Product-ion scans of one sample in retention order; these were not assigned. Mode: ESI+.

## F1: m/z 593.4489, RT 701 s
-----
* 593.449 -> 100
* 590.560 -> 1
* 590.419 -> 1
* 590.477 -> 1
* 591.403 -> 1
* 563.371 -> 1
* 123.043 -> 1
-----

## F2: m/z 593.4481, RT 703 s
-----
* 593.449 -> 100
* 590.431 -> 1
-----

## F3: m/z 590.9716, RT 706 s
-----
* 587.544 -> 100
* 588.546 -> 88
* 589.427 -> 58
* 310.310 -> 35
* 429.282 -> 24
* 587.424 -> 17
* 563.371 -> 15
* 125.132 -> 15
* 237.116 -> 15
* 588.464 -> 15
* 127.147 -> 15
-----

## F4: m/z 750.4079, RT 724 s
-----
* 709.381 -> 100
* 711.380 -> 52
* 710.384 -> 51
* 712.383 -> 20
* 713.387 -> 3
* 361.275 -> 2
-----

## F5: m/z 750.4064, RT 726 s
-----
* 709.381 -> 100
* 711.381 -> 55
* 710.385 -> 50
* 712.383 -> 20
* 713.384 -> 3
* 361.274 -> 2
-----

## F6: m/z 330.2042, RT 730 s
-----
* 165.114 -> 100
* 124.087 -> 75
* 148.088 -> 40
* 207.125 -> 38
* 230.141 -> 22
* 83.060 -> 10
* 166.118 -> 10
* 125.070 -> 9
* 166.099 -> 9
* 107.060 -> 8
* 190.097 -> 6
* 231.125 -> 6
* 240.271 -> 5
* 149.084 -> 5
* 189.114 -> 3
* 167.994 -> 3
* 91.056 -> 3
* 248.150 -> 3
-----

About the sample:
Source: Homo sapiens
Mass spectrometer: maXis
Extract: methanol
Time: time point 7
Material: saliva
Study: SEED - Saliva Metabolomics
